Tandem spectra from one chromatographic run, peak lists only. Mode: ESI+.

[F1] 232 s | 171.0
strong (>30%): 116.9 125.5 134.0 134.9 143.0 171.0
medium (5-30%): 135.5 136.9 161.0 164.0

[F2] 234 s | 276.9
strong (>30%): 116.9 134.9 153.0 171.0 172.0 198.9 204.9 218.9 222.9 230.9

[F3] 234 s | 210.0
strong (>30%): 98.0 107.0 116.9 125.0 134.0 141.0 153.0 159.0 177.0 194.9

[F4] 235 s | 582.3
strong (>30%): 582.3
medium (5-30%): 144.1 166.1 188.1 210.1 254.1 400.8 433.8 522.3 579.8

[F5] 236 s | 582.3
strong (>30%): 133.1 144.1 582.3
medium (5-30%): 166.6 188.1 210.6 232.6 397.9 460.3 465.3

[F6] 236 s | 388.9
strong (>30%): 149.0 186.9 249.9 282.9 304.4 310.3 310.4 310.9 316.9 389.3

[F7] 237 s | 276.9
strong (>30%): 102.0 116.9 153.0 171.0 195.9 200.9 234.9 239.9 240.9 258.0

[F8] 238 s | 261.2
strong (>30%): 97.1 199.0 200.9 205.1 206.1 218.9 237.0 261.2
medium (5-30%): 231.9 256.0

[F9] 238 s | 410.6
strong (>30%): 133.1 348.2 352.9 359.3 360.9 370.9 371.9 388.9 392.5 410.6

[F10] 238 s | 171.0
strong (>30%): 89.0 116.0 116.9 117.9 118.9 135.0 135.9 153.0 159.0 164.0

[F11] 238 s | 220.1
strong (>30%): 100.9 115.0 116.0 121.0 123.0 127.5 134.9 153.0 159.0 175.0

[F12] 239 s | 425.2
strong (>30%): 423.2 423.6 425.2
medium (5-30%): 232.1 322.4 331.4 335.9 341.5 363.9 425.6

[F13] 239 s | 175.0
strong (>30%): 127.5 134.9 139.0 143.0 157.0 159.0 175.0
medium (5-30%): 123.0 132.9 153.0

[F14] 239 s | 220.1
strong (>30%): 102.0 115.0 129.0 133.0 134.9 153.0 155.9 159.0 162.9 194.9

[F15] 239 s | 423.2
strong (>30%): 79.3 120.0 124.1 128.4 152.1 174.1 306.9 329.9 330.9 423.2

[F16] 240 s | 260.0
strong (>30%): 125.0 133.0 134.0 143.0 200.9 205.1 218.9 236.9 255.0
medium (5-30%): 195.9

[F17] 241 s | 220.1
strong (>30%): 97.0 102.0 115.0 126.9 134.9 153.0 153.4 162.0 182.9 212.9

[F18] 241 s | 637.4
strong (>30%): 133.1 144.1 166.1 188.1 188.6 210.1 502.8
medium (5-30%): 232.6 244.2 545.8

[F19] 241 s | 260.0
strong (>30%): 98.0 198.9 200.9 212.9 216.9 218.9 235.0 236.9 239.0 253.0

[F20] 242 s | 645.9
strong (>30%): 133.1 166.1 177.1 199.1 243.1 254.6 436.9 500.8 581.8 644.0

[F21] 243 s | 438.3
strong (>30%): 102.1 133.1 144.1 177.1
medium (5-30%): 102.6 124.1 212.1 221.1 232.6 290.0

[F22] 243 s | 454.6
strong (>30%): 133.1 144.1 166.1 177.1 452.6 454.6 454.9
medium (5-30%): 102.1 124.6 349.2

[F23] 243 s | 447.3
strong (>30%): 102.1 133.1 144.1 177.1 388.9
medium (5-30%): 137.4 168.1 370.9 383.2 390.9

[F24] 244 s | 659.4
strong (>30%): 133.1 144.1 166.1 188.1 210.6 472.1 477.1 529.8 549.2 634.8

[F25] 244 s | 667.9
strong (>30%): 133.1 144.6 146.1 177.1 188.1 210.1 232.1 265.2 502.8 515.5

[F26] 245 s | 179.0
strong (>30%): 101.0 116.0 133.9 134.9 139.0 141.0 157.0 159.0 169.0 171.0

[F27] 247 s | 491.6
strong (>30%): 133.1 144.1 144.6 145.7 166.1 177.1 188.1 210.1 221.1 254.1

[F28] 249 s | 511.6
strong (>30%): 124.1 133.1 146.1 166.1 175.1 177.1 188.1 254.1 511.3 511.6

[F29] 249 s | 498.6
strong (>30%): 133.1 144.1 146.1 155.1 166.1 169.8 177.1 336.9 384.8 498.9

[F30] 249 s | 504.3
strong (>30%): 102.1 124.1 133.1 144.1 146.1
medium (5-30%): 155.1 155.6 166.1 188.1 199.1

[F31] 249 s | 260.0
strong (>30%): 107.0 137.0 173.9 200.9 201.9 202.0 210.9 216.9 218.9 236.9

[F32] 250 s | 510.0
strong (>30%): 102.1 133.1 155.1 166.1 167.1 168.1 177.1 188.1 210.1 393.2

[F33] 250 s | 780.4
strong (>30%): 144.1 166.1 188.1 254.1 266.2 561.3 574.5 586.1 778.0 780.4

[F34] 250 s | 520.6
strong (>30%): 102.1 124.1 133.1 144.1 146.1 155.1 166.1 177.1 188.1 232.1

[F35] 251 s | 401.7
strong (>30%): 113.7 140.7 144.1 220.1 314.9 319.9 325.9 332.9 380.9 400.2

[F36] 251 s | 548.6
strong (>30%): 133.1 144.1 160.0 199.6 232.1 284.1 372.4 428.1 527.0 531.3

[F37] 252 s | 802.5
strong (>30%): 48.2 177.1 265.2 309.7 320.2 626.2 684.2 696.7 705.2 802.5

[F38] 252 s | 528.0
strong (>30%): 102.1 133.1 144.1 149.1 166.1 177.1 188.1 190.4 210.1 222.2

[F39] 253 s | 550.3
strong (>30%): 124.1 133.1 166.1 177.1
medium (5-30%): 144.1 155.1 188.1 188.6 221.1 232.1

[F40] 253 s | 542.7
strong (>30%): 102.1 133.1 397.5 424.5 442.5 451.5 480.5 498.5 507.5 543.0

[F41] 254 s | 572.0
strong (>30%): 124.1 133.1 144.1 166.1 177.1 188.1 210.1 254.1 572.0 572.3

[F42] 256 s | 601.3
strong (>30%): 133.1 144.1 144.6 166.1 188.1 210.1 250.5 280.2 601.3 601.7

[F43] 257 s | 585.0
strong (>30%): 133.1 146.1 153.1 155.1 177.1 193.1 232.6 235.8 284.7 405.2

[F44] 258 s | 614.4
strong (>30%): 124.1 133.1 144.1 155.1 166.1 177.1 188.1 206.4 221.1 232.1

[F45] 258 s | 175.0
strong (>30%): 98.0 102.0 106.0 116.9 134.0 139.0 141.0 153.0 157.0 175.0

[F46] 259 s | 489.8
strong (>30%): 122.4 133.1 144.1 166.1 194.7 221.1 260.1 261.1 381.9 388.9

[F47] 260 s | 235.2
strong (>30%): 102.0 105.1 153.5 159.0 168.9 185.0 190.2 199.4 210.9 218.9

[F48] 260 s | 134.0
strong (>30%): 107.0 108.0 116.9 121.1 125.0 134.0
medium (5-30%): 91.1 97.4 105.1 134.0

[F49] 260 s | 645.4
strong (>30%): 144.6 166.1 188.1 232.1 235.8 254.1 456.1 468.5 525.1 538.8

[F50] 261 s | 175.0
strong (>30%): 89.0 116.9 123.0 125.5 134.9 139.0 153.0 157.0 174.9 175.0

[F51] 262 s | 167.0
strong (>30%): 98.0 103.1 115.0 116.9 121.0 140.1 153.0 154.0 155.0 157.0

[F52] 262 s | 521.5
strong (>30%): 133.1 206.8 254.2 424.9 432.8 442.5 443.0 465.3 480.5 498.5

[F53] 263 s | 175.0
strong (>30%): 99.0 118.0 125.0 125.9 139.0 157.0 162.5 164.0 173.0 175.0

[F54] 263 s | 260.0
strong (>30%): 200.9 216.9 218.9 234.9 237.0 237.9
medium (5-30%): 134.9 144.0 201.0 219.9

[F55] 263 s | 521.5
strong (>30%): 102.1 122.1 166.1 177.1 188.1 406.9 414.8 420.4 424.5 465.5

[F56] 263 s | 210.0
strong (>30%): 107.0 116.0 122.0 125.0 141.0 143.0 159.0 172.0 177.0 194.9

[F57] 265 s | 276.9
strong (>30%): 104.9 198.1 198.9 200.9 206.9 213.9 230.9 235.0 237.0 238.9

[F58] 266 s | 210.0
strong (>30%): 98.0 107.5 122.9 134.0 159.0 171.0 175.0 177.0 194.9 195.0

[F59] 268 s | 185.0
strong (>30%): 89.0 98.0 107.0 116.0 125.0 134.0 143.0 155.0 170.0 177.0

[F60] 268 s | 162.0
strong (>30%): 89.0 98.0 107.0 116.0 116.9 125.0 134.0 135.1
medium (5-30%): 108.1 155.5

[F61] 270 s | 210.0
strong (>30%): 116.9 126.0 134.0 139.0 157.9 158.9 160.0 164.9 173.0 177.0

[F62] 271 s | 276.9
strong (>30%): 134.9 148.0 153.0 200.9
medium (5-30%): 147.0 183.9 190.2 219.4 224.9 238.0

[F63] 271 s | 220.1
strong (>30%): 102.0 116.9 151.9 153.0 160.0 165.0 171.0 177.0 178.0 187.0

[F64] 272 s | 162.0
strong (>30%): 99.0 107.0 125.0 125.5 127.9 134.0 134.1 134.9 143.0 145.1

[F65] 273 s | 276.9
strong (>30%): 98.0 134.9 171.0 176.9 185.9 198.9 229.9 235.0 243.4 255.0

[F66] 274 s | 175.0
strong (>30%): 134.0 139.0 141.0 157.0 175.0
medium (5-30%): 107.0 116.0 134.5 146.0 158.1

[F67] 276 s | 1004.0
strong (>30%): 842.1 944.0 945.1
medium (5-30%): 274.1 460.2 717.2 745.2 804.1 848.6 944.2

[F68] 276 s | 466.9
strong (>30%): 304.9 316.9 350.9 353.4 370.9 376.4 388.3 388.9 391.4 436.9

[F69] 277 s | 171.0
strong (>30%): 89.5 92.1 98.0 116.9 116.9 134.5 134.9 135.9 143.0 153.0

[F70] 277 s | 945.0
strong (>30%): 305.2 544.3 673.7 691.3 691.5 702.3 813.7 820.2 836.6 945.0

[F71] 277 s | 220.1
strong (>30%): 102.0 116.9 134.7 134.9 140.0 156.0 176.9 177.0 189.0 202.0

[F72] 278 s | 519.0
strong (>30%): 321.2 342.4 390.8 393.5 420.2 427.3 451.5 485.8 498.5 507.5

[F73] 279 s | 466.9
strong (>30%): 279.8 284.9 292.9 299.9 326.3 334.9 351.4 359.5 370.9 388.9

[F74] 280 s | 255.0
strong (>30%): 153.0 158.9 179.9 194.9 200.9 221.9 231.9 234.9 239.9 253.0

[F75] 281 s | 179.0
strong (>30%): 116.9 123.0 126.0 140.0 143.0 149.9 153.0 155.0 158.0 177.0

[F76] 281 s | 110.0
strong (>30%): 98.0 99.0

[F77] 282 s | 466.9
strong (>30%): 249.0 274.9 301.8 313.3 334.9 352.9 376.9 397.0 410.8 464.8

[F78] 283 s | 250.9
strong (>30%): 156.4 157.0 182.9 196.5 198.9 201.9 212.9 216.9 234.0 234.9

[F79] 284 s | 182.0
strong (>30%): 102.0 116.9 123.0 131.5 134.0 134.9 140.0 141.0 153.0 155.9

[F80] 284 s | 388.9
strong (>30%): 149.0 261.4 263.0 269.9 294.9 302.9 320.9 331.4 346.9 386.9

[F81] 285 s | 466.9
strong (>30%): 204.0 293.8 325.4 331.8 333.9 335.8 352.9 354.9 370.9 410.8

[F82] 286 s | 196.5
strong (>30%): 139.0 157.0 175.0 194.9
medium (5-30%): 140.0 146.0 156.9 157.0 158.0 194.0

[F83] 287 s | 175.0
strong (>30%): 98.0 107.0 111.0 120.9 123.0 131.0 139.0 157.0 158.0 175.0

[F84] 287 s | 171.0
strong (>30%): 110.1 116.9 117.9 118.9 127.1 133.0 134.9 136.9 138.9 143.0

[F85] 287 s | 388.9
strong (>30%): 213.1 235.4 284.9 285.4 286.4 289.9 290.9 296.0 298.0 298.9

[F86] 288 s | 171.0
strong (>30%): 105.0 107.0 116.0 116.9 134.0 134.9 141.0 143.0 153.0 171.0

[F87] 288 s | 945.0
strong (>30%): 241.1 342.7 512.7 782.1 784.7 795.5 828.9 838.7 937.8 945.0

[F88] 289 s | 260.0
strong (>30%): 107.0 143.0 198.9 200.0 200.9 218.9 219.9 234.9 236.9 255.0

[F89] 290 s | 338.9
strong (>30%): 218.5 224.9 234.9 254.9 259.1 262.9 269.9 278.9 292.9 310.4

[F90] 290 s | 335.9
strong (>30%): 134.0 230.9 235.0 254.9 265.9 272.9 276.9 288.4 310.9 312.9

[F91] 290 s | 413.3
strong (>30%): 292.9 300.4 310.9 323.9 325.9 334.9 352.9 361.8 364.4 370.9

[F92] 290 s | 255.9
strong (>30%): 116.9 146.9 159.4 164.9 182.9 185.5 193.9 194.9 198.9 241.5

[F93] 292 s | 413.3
strong (>30%): 256.9 289.9 290.9 297.9 316.9 334.9 352.9 353.9 366.9 370.9

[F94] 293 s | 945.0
strong (>30%): 234.1 945.0
medium (5-30%): 204.1 209.1 235.1 237.2 350.2 558.8 770.6 926.3

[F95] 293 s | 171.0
strong (>30%): 116.0 116.9 134.0 134.9 136.9 139.0 148.0 155.0 156.9 171.0

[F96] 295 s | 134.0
strong (>30%): 89.0 98.0 103.0 107.0 116.0 116.9 120.9 121.1 125.0 134.0

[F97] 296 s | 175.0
strong (>30%): 116.9 134.0 134.9 139.0 159.0 175.0
medium (5-30%): 98.0 118.9 141.0 157.0

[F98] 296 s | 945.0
strong (>30%): 101.1 214.2 748.0 753.6 772.8 805.6 829.1 845.7 878.6 945.0

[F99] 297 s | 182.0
strong (>30%): 89.0 100.9 116.0 116.9 118.9 123.0 134.0 134.9 141.0 142.0

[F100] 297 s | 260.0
strong (>30%): 182.0 198.9 200.9 216.9 219.9 236.9 237.9
medium (5-30%): 98.0 218.9 229.9

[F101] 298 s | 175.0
strong (>30%): 98.0 116.0 123.0 134.9 135.0 139.0 141.0 157.0 159.0 175.0

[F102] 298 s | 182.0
strong (>30%): 98.0 98.0 134.0 134.9 139.0 141.0 154.1 157.0 159.0 177.0

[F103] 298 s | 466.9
strong (>30%): 267.1 274.9 276.9 283.9 329.9 358.9 374.9 388.9 394.9 443.2

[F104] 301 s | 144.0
strong (>30%): 104.0 116.9 125.0 134.0 134.5 134.9 135.0 136.0 139.0
medium (5-30%): 135.4

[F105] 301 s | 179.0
strong (>30%): 102.9 116.9 134.9 149.0 153.0
medium (5-30%): 103.9 123.0 159.0 161.0 164.0

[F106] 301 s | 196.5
strong (>30%): 109.1 134.9 137.4 139.0 153.0 157.0 160.9 164.0 168.9 175.0

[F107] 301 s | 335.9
strong (>30%): 224.9 241.0 252.9 258.9 262.9 283.9 294.9 299.9 310.9 310.9

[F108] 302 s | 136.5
strong (>30%): 89.5 116.9 118.9 121.1 125.0 134.0 134.5 134.9 135.0 136.1

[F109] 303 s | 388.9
strong (>30%): 149.0 230.9 240.9 280.9 310.4 312.9 326.9 330.9 350.9 371.9

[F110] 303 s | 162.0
strong (>30%): 104.0 116.0 125.5 132.0 134.0 134.9 155.0
medium (5-30%): 116.5 118.0 137.0

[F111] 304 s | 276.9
strong (>30%): 134.9 140.0 153.0 171.0 198.9 213.9 243.4 260.9 261.9 262.4

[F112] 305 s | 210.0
strong (>30%): 107.0 134.0 134.9 137.1 141.0 145.0 159.0 162.5 177.0 194.9

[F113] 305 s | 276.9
strong (>30%): 100.0 116.9 134.9 185.1 208.0 212.9 217.9 228.9 257.6 271.9

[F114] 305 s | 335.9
strong (>30%): 160.1 209.4 259.9 276.9 290.9 293.9 294.9 302.8 312.9 313.9

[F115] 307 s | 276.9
strong (>30%): 116.9 125.0 130.1 134.9 144.0 153.0 177.9 186.9 204.9 216.9

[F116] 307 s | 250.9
strong (>30%): 98.0 118.0 120.9 164.9 173.9 182.9 183.9 199.5 200.9 231.9

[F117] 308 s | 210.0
strong (>30%): 116.0 122.9 125.0 134.9 136.0 139.0 141.0 159.0 177.0 194.9

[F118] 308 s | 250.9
strong (>30%): 98.0 148.9 173.9 174.4 186.9 188.4 197.9 205.0 212.6 234.9

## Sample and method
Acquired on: maXis
Run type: blank
Title: CF sinusitis samples
